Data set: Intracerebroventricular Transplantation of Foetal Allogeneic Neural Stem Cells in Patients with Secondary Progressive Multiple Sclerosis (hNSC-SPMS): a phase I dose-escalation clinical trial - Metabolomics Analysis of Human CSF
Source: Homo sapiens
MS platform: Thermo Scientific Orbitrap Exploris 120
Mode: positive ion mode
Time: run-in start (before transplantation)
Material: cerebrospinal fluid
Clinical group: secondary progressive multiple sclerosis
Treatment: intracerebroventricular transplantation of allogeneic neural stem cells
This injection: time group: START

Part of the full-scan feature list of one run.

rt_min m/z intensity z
2.32 485.113 4.1e5 1
2.32 427.089 8.7e4 -
2.32 480.157 8.6e4 -
2.32 790.248 6.2e4 -
2.33 113.071 4.5e5 -
2.33 124.087 3.3e5 -
2.33 83.060 3.2e5 -
2.33 163.098 1.0e5 -
2.33 179.093 7.3e4 -
2.33 716.194 6.1e4 1
2.33 359.029 5.0e4 -
2.33 357.049 3.0e5 -
2.33 327.214 1.6e5 -
2.33 710.092 6.6e4 1
2.33 653.125 6.2e4 1
2.33 358.048 5.4e4 -
2.34 429.089 7.8e5 1
2.34 407.183 3.2e5 -
2.34 932.205 2.5e5 1
2.34 491.085 7.3e4 -
2.34 555.079 5.4e4 -
2.34 795.204 4.8e4 -
2.34 449.164 3.9e5 -
2.34 332.331 1.5e5 1
2.34 709.091 8.3e4 -
2.34 178.068 6.9e4 -
2.34 617.933 5.8e4 2
2.34 372.882 4.5e4 -
2.34 440.869 4.3e4 -
2.34 309.206 2.1e5 -
2.34 171.095 2.0e5 -
2.34 105.954 1.4e5 -
2.34 393.261 9.4e4 1
2.34 319.224 5.4e4 -
2.35 442.259 2.5e5 -
2.35 397.201 2.5e5 -
2.35 263.128 6.3e4 -
2.35 352.898 6.2e4 -
2.35 314.342 1.3e5 -
2.35 83.060 1.2e5 -
2.35 145.979 9.8e4 -
2.35 197.154 7.4e4 -
2.35 914.196 4.5e4 1
2.36 387.272 1.7e5 1
2.36 637.109 4.1e5 1
2.36 209.154 4.0e5 -
2.36 579.106 8.3e4 1
2.36 597.117 4.7e4 1
2.36 338.290 4.6e4 -
2.36 640.106 4.5e4 -
2.37 289.154 6.9e5 1
2.37 145.986 5.5e5 -
2.37 343.246 2.9e5 -
2.37 211.109 1.5e5 -
2.37 243.136 1.4e5 -
2.37 420.885 6.1e4 -
2.37 312.230 4.4e4 -
2.37 267.172 7.6e5 1
2.37 299.219 4.0e5 -
2.37 103.956 2.9e5 -
2.37 249.185 2.6e5 1
2.37 330.181 8.0e4 -
2.37 745.154 7.4e4 1
2.38 241.177 3.5e5 -
2.38 540.890 7.9e4 -
2.38 335.219 6.0e4 -
2.38 835.124 5.7e4 1
2.38 595.920 5.6e4 2
2.38 598.398 4.9e4 2
2.38 559.132 3.5e5 -
2.38 487.092 3.1e5 1
2.38 235.169 3.0e5 -
2.38 355.284 2.6e5 -
2.38 381.261 1.2e5 -
2.38 762.181 8.3e4 1
2.38 577.106 7.4e4 -
2.38 204.138 1.7e5 -
2.38 472.902 6.2e4 -
2.38 727.144 5.4e4 1
2.38 482.136 4.4e4 -
2.39 357.300 3.4e5 1
2.39 632.154 9.4e4 -
2.39 124.087 5.0e5 -
2.39 465.280 1.6e5 -
2.39 702.864 8.0e4 -
2.40 362.926 7.4e5 1
2.40 430.914 6.6e5 1
2.40 113.071 5.4e5 -
2.40 135.003 4.5e5 -
2.40 443.031 4.4e5 1
2.40 87.092 4.0e5 -
2.40 834.599 3.6e5 1
2.40 365.136 3.4e5 1
2.40 294.939 3.3e5 -
2.40 190.071 3.1e5 -
2.40 83.060 3.0e5 -
2.40 270.978 2.6e5 -
2.40 433.076 2.6e5 -
2.40 741.196 2.5e5 -
2.40 555.080 1.4e5 -
2.40 101.071 1.4e5 -
2.40 123.079 1.3e5 -
2.40 427.068 1.3e5 -
2.40 465.013 1.2e5 1
2.40 153.113 9.8e4 -
2.40 547.070 9.4e4 -
2.40 818.605 9.1e4 1
2.40 835.667 7.8e4 -
2.40 576.385 7.7e4 2
2.40 766.573 7.0e4 -
2.40 218.920 6.7e4 -
2.40 101.108 6.2e4 -
2.40 792.588 5.7e4 -
2.40 902.586 5.4e4 -
2.40 768.589 5.3e4 -
2.40 770.851 5.1e4 -
2.40 171.943 5.0e4 -
2.40 165.113 4.8e4 -
2.40 150.044 4.7e4 -
2.40 474.940 4.5e4 -
2.40 683.044 4.5e4 -
2.40 167.055 7.9e5 -
2.40 298.082 5.4e5 1
2.40 406.139 4.4e5 1
2.40 149.045 4.2e5 -
2.40 415.087 3.5e5 -
2.40 168.055 8.7e4 -
2.40 80.948 7.2e4 -
2.40 393.105 6.1e4 -
2.40 375.095 5.6e4 -
2.41 463.264 3.3e5 1
2.41 390.322 1.7e5 -
2.41 313.235 8.8e4 -
2.41 634.876 8.8e4 -
2.41 242.532 6.6e4 -
2.41 577.106 6.6e4 -
2.41 82.048 6.2e4 -
2.41 222.019 4.5e4 -
2.41 355.284 6.5e5 1
2.41 373.295 2.5e5 -
2.41 445.256 8.3e4 -
2.41 159.969 5.7e4 -
2.42 399.251 7.1e5 -
2.42 383.204 5.1e5 1
2.42 239.095 3.1e5 -
2.42 221.085 1.2e5 -
2.42 367.246 8.2e4 -
2.42 111.020 4.6e5 -
2.42 69.045 1.0e5 -
2.42 88.112 6.3e4 -
2.43 370.057 1.7e5 -
2.43 547.059 1.6e5 -
2.43 75.100 8.1e4 -
2.43 845.114 1.7e5 -
2.44 356.069 5.0e5 -
2.44 357.067 3.8e5 -
2.44 447.100 3.6e5 -
2.44 322.078 3.5e5 -
2.44 693.146 3.3e5 -
2.44 308.026 2.9e5 -
2.44 521.136 2.8e5 -
2.44 316.092 1.6e5 -
2.44 727.211 1.2e5 -
2.44 317.090 9.9e4 -
2.44 370.557 9.7e4 -
2.44 224.063 7.1e5 -
2.44 777.154 7.0e5 -
2.44 687.185 6.3e5 1
2.44 359.029 3.6e5 -
2.44 382.045 2.8e5 -
2.44 281.052 2.7e5 -
2.44 373.081 2.0e5 -
2.44 371.056 1.4e5 -
2.44 846.143 1.2e5 -
2.45 299.062 7.9e5 -
2.45 739.106 3.5e5 1
2.45 734.242 2.0e5 -
2.45 300.061 1.9e5 -
2.45 79.029 1.5e5 -
2.45 449.114 1.2e5 -
2.45 503.107 1.2e5 -
2.45 281.047 9.9e4 -
2.45 315.093 7.2e5 -
2.45 248.059 6.2e5 -
2.45 431.085 5.6e5 1
2.45 691.138 4.5e5 -
2.45 103.955 3.4e5 -
2.45 726.142 2.4e5 -
2.45 677.121 1.5e5 -
2.45 217.105 1.1e5 -
2.45 565.107 9.3e4 -
2.45 341.018 8.7e4 -
2.46 692.146 4.7e5 -
2.46 843.144 4.2e5 -
2.46 520.139 4.0e5 -
2.46 401.288 4.0e5 -
2.46 556.156 4.0e5 -
2.46 716.229 2.3e5 1
2.46 465.128 2.1e5 -
2.46 694.144 1.9e5 -
